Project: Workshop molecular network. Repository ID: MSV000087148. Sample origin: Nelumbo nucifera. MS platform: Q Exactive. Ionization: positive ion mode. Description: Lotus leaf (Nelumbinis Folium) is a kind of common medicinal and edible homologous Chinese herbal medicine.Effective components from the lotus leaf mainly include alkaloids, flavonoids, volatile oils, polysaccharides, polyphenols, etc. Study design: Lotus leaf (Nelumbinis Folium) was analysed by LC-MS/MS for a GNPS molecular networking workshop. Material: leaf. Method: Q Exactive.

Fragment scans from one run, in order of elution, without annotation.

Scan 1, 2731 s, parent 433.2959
strong (>30%): 220.1774 219.1740 213.1213 212.1179
medium (5-30%): 221.1804 214.1245 431.2879

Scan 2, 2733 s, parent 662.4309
strong (>30%): 219.1741 233.1531
medium (5-30%): 444.2656 212.1179 220.1773 495.2653 445.2667 439.2019
weak (<5%): 250.1792 234.1575 496.2692 95.0860 89.0602

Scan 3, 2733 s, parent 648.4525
strong (>30%): 219.1741
medium (5-30%): 212.1180 220.1775 430.2846

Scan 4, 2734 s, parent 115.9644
strong (>30%): 71.0297
medium (5-30%): 72.0284 92.0000 92.9993 72.0450 91.0015 62.0245 114.0915 80.0349 82.9947 83.9941 81.9964
weak (<5%): 74.0970 83.0383 74.9381 74.0606

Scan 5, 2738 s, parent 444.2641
strong (>30%): 219.1741 233.1532 227.0634
medium (5-30%): 212.1181 444.2646 428.2682 220.1771 234.1571
weak (<5%): 250.1796 179.1064 213.1212 73.0472 91.0576 228.0670 57.0706

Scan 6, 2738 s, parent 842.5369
strong (>30%): 219.1741
medium (5-30%): 313.1446 220.1776 212.1179 406.2039
weak (<5%): 219.1960 288.1482

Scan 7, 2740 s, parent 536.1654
strong (>30%): 299.0615 167.0554
medium (5-30%): 300.0618 91.0578 149.0448 344.9755 73.0474 281.0510 282.2786 239.0949 219.1736 359.0282 301.0587 223.0631 415.0343 225.0426 345.9753
weak (<5%): 282.0508 360.0291 168.0561 95.0858 281.2951

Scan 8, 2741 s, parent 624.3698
strong (>30%): 219.1741 212.1180
medium (5-30%): 313.1443 220.1774 406.2035 314.1483 288.1491 213.1206
weak (<5%): 407.2050

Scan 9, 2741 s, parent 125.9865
strong (>30%): 84.9602 81.0148 90.0200
medium (5-30%): 72.0096 60.9584 83.0133 102.9706 92.0185 84.0102
weak (<5%): 109.1015 81.0705 74.0080 64.9554 124.0394 56.9655 69.0704 79.0546 83.0494

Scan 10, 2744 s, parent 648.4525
strong (>30%): 219.1741
medium (5-30%): 212.1180 220.1774 430.2849

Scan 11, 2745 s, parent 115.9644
strong (>30%): 71.0297
medium (5-30%): 72.0284 92.0000 91.0015 72.0450 92.9994 62.0245 114.0915 80.0349 82.9948 83.9942 81.9964
weak (<5%): 74.0970 74.9381 83.0383 74.0606 100.0247 63.0233

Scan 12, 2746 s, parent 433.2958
strong (>30%): 220.1774 219.1740 213.1213 212.1180
medium (5-30%): 221.1805 214.1247 431.2880

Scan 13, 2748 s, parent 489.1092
strong (>30%): 219.1741 212.1180 247.9256 448.0821
medium (5-30%): 220.1774 270.1237 249.9237 450.0796 57.0706 449.0849
weak (<5%): 248.9282 135.0806 270.9411

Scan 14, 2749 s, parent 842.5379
strong (>30%): 219.1742
medium (5-30%): 313.1445 212.1178 220.1780 406.2019
weak (<5%): 314.1468 203.1421 219.1965

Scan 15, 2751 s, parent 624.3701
strong (>30%): 219.1741 212.1179
medium (5-30%): 313.1443 220.1774 406.2035 288.1479 213.1219
weak (<5%): 314.1477 407.2044 203.1431

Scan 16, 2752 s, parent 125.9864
strong (>30%): 84.9602 81.0148
medium (5-30%): 90.0200 60.9584 72.0096 83.0134 102.9706
weak (<5%): 92.0185 81.0704 109.1016 64.9554 84.0102 69.0706 56.9655

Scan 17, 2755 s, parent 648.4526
strong (>30%): 219.1740
medium (5-30%): 212.1179 220.1774 430.2848

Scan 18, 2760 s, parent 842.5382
strong (>30%): 219.1741
medium (5-30%): 313.1446 212.1181 220.1774 314.1475 406.1999
weak (<5%): 219.1959 288.1497

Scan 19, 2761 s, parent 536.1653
strong (>30%): 299.0614 167.0552
medium (5-30%): 300.0619 149.0448 91.0578 344.9762 73.0473 282.2794 239.0947 281.0505 219.1740 223.0632 301.0598 359.0271 415.0360 225.0431
weak (<5%): 345.9752 360.0266 168.0557 281.2948 221.0839 114.0738

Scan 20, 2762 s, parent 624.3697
strong (>30%): 219.1741 212.1181
medium (5-30%): 313.1446 220.1776 406.2024 213.1213 288.1490
weak (<5%): 314.1466

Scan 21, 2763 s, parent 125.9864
strong (>30%): 84.9602 81.0148
medium (5-30%): 90.0200 60.9584 72.0096 83.0133 102.9706 69.0704 84.0103
weak (<5%): 81.0705 92.0185 74.0080 83.0499 109.1015 64.9553 83.9302 56.9654

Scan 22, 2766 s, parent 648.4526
strong (>30%): 219.1740
medium (5-30%): 212.1180 220.1774 430.2848

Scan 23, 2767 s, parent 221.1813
strong (>30%): 219.1741
medium (5-30%): 203.1429 204.1464 221.1805
weak (<5%): 205.1592

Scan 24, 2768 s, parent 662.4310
strong (>30%): 219.1742 233.1533
medium (5-30%): 444.2643 212.1183 220.1781 495.2667 445.2690 234.1570
weak (<5%): 439.2030 81.0702 250.1793 219.1961

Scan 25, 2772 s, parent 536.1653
strong (>30%): 299.0615 167.0553
medium (5-30%): 300.0622 149.0447 73.0474 344.9767 91.0579 282.2787 281.0505 239.0952 359.0290 219.1735 301.0592 415.0363 223.0629
weak (<5%): 345.9758 225.0422 282.0508 168.0552 81.0703 221.0840 360.0257

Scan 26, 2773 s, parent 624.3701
strong (>30%): 219.1742 212.1181
medium (5-30%): 313.1442 220.1776 406.2021 314.1473 213.1210 288.1480
weak (<5%): 407.2057 430.2819

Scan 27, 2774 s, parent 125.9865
strong (>30%): 84.9602 81.0148
medium (5-30%): 60.9584 72.0096 90.0200 83.0133 102.9707 69.0706 92.0186
weak (<5%): 81.0702 64.9554 84.0102 55.0551 109.1016 56.9655 74.0081

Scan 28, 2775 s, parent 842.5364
strong (>30%): 219.1742
medium (5-30%): 313.1448 212.1181 220.1774 314.1482
weak (<5%): 406.2006 219.1958

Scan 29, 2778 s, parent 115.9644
strong (>30%): 71.0297
medium (5-30%): 72.0285 72.0450 92.0000 91.0015 92.9994 62.0245 114.0916 80.0349 82.9948 81.9964 74.0970
weak (<5%): 83.9942 83.0385 74.9381 74.0606 100.0247

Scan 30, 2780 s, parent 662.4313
strong (>30%): 219.1742 233.1534
medium (5-30%): 444.2648 212.1182 220.1777 495.2653 445.2660 439.2043 234.1565
weak (<5%): 93.0702 250.1788 95.0860 219.1960

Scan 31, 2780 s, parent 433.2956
strong (>30%): 220.1773 219.1740 213.1212 212.1179
medium (5-30%): 221.1804 214.1246 431.2877

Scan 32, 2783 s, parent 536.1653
strong (>30%): 299.0614 167.0553
medium (5-30%): 300.0621 149.0448 344.9769 73.0475 91.0579 282.2790 281.0505 359.0283 239.0943 219.1746 301.0583 223.0643 415.0352 345.9764
weak (<5%): 225.0427 355.0697 360.0276 168.0555 221.0847 282.0500

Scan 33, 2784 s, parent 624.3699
strong (>30%): 219.1740 212.1180
medium (5-30%): 313.1441 220.1775 406.2016 288.1485 314.1479
weak (<5%): 213.1204 407.2065

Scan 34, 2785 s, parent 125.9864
strong (>30%): 84.9601 81.0148 90.0200
medium (5-30%): 72.0096 60.9584 83.0133 102.9706 74.0080 69.0705 84.0101
weak (<5%): 81.0704 92.0186 55.0550 64.9553 109.1016 79.0548 56.9653

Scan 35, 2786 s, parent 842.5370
strong (>30%): 219.1741
medium (5-30%): 313.1446 212.1179 220.1774
weak (<5%): 314.1467 406.1985 430.2859 219.1958

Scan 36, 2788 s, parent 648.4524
strong (>30%): 219.1740
medium (5-30%): 212.1180 220.1775 430.2846

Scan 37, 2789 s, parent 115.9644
strong (>30%): 71.0297
medium (5-30%): 72.0285 92.0000 72.0450 92.9994 91.0015 114.0915 62.0245 80.0349 82.9948 81.9964 83.9941 74.0970 74.9381
weak (<5%): 83.0385 74.0606 78.0375 100.0247

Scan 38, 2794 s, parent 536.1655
strong (>30%): 299.0613 167.0553
medium (5-30%): 300.0617 149.0448 344.9761 73.0474 91.0579 282.2785 281.0514 239.0950 359.0277 301.0588 219.1742 345.9753 225.0426 223.0628
weak (<5%): 415.0356 168.0560 281.2944

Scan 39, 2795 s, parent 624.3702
strong (>30%): 219.1741 212.1180
medium (5-30%): 313.1441 220.1775 406.2013 314.1458 213.1224 288.1494
weak (<5%): 203.1428

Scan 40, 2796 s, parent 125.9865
strong (>30%): 84.9602 81.0148 60.9584
medium (5-30%): 90.0200 72.0096 83.0133 102.9706 69.0705 92.0186 84.0101
weak (<5%): 109.1015 81.0704 74.0080 64.9554 86.0604 85.0765 124.0395 79.0549 56.9655

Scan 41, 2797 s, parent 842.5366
strong (>30%): 219.1742
medium (5-30%): 313.1445 212.1183 220.1775 314.1479 406.2017
weak (<5%): 203.1420 288.1495

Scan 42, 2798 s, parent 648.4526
strong (>30%): 219.1741
medium (5-30%): 212.1180 220.1774 430.2848

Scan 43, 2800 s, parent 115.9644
strong (>30%): 71.0297
medium (5-30%): 72.0285 92.0000 72.0450 91.0015 92.9993 62.0245 114.0915 80.0349 82.9948 83.9942 81.9964 74.0970
weak (<5%): 74.9381 83.0383 74.0606 78.0375

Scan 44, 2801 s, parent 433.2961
strong (>30%): 220.1774 219.1740 213.1213 212.1180
medium (5-30%): 221.1805 214.1247 431.2879

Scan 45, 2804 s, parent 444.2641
strong (>30%): 233.1535 219.1742 212.1182
medium (5-30%): 444.2655 428.2699 234.1567 227.0634 250.1803 165.0908 220.1778 81.0702 73.0474 312.8470 213.1208 179.1064 359.0290
weak (<5%): 95.0859 71.0861 109.1013 91.0580 233.1767 88.0221

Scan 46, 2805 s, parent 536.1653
strong (>30%): 299.0614 167.0552
medium (5-30%): 300.0622 149.0448 344.9761 73.0474 91.0579 281.0504 282.2785 239.0947 219.1731 359.0293 301.0591 415.0365 507.2770 223.0634
weak (<5%): 225.0435 345.9778 168.0561 360.0297 416.0370 221.0841

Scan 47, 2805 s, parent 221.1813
strong (>30%): 219.1741
medium (5-30%): 203.1429 204.1463 221.1805
weak (<5%): 205.1596

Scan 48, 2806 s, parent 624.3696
strong (>30%): 219.1741 212.1179
medium (5-30%): 313.1443 220.1776 406.2031 314.1476 213.1218 288.1499

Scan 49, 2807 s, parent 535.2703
strong (>30%): 299.0613 535.2698 167.0553
medium (5-30%): 149.0448 344.9757 300.0623 91.0580 281.0503 73.0474 359.0273 219.1742 239.0943 507.2801 415.0359 223.0631
weak (<5%): 533.4936 225.0432 435.2545 345.9766

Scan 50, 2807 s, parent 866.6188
strong (>30%): 219.1741
medium (5-30%): 224.1180 220.1773

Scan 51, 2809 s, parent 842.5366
strong (>30%): 219.1741
medium (5-30%): 313.1439 212.1176 220.1774
weak (<5%): 406.2005 314.1469 288.1482

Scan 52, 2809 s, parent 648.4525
strong (>30%): 219.1741
medium (5-30%): 212.1180 220.1774 430.2851

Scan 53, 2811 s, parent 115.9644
strong (>30%): 71.0297
medium (5-30%): 72.0285 92.0000 72.0450 91.0015 92.9993 114.0915 62.0245 80.0349 82.9948 81.9964
weak (<5%): 83.9942 74.9381 74.0970 83.0382 74.0606 100.0247

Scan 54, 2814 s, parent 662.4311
strong (>30%): 219.1742 233.1534
medium (5-30%): 444.2639 212.1181 220.1772 495.2668 445.2661 439.2034 95.0858
weak (<5%): 234.1565 250.1799 121.1012 81.0703 105.0697

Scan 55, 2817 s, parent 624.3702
strong (>30%): 219.1741 212.1179
medium (5-30%): 313.1443 220.1777 406.2018 288.1481 213.1215
weak (<5%): 314.1465 407.2054

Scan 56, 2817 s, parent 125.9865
strong (>30%): 84.9602 81.0148
medium (5-30%): 90.0200 72.0096 60.9584 83.0133 69.0706 102.9706 81.0705
weak (<5%): 109.1013 92.0184 85.0763 56.9656 64.9554 55.0549 84.0102 124.0394

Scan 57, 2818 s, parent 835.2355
strong (>30%): 219.1741 450.0801 448.0824 247.9256 249.9234
medium (5-30%): 449.0852 220.1771 451.0812 248.9283
weak (<5%): 270.9428 452.0770 272.9395 229.9154 89.0598

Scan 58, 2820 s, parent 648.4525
strong (>30%): 219.1740
medium (5-30%): 212.1179 220.1774 430.2849

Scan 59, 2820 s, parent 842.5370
strong (>30%): 219.1741
medium (5-30%): 313.1442 212.1182 220.1775 406.2018 314.1469

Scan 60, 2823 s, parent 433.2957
strong (>30%): 220.1774 219.1740 213.1212 212.1179
medium (5-30%): 221.1804 214.1246 431.2880
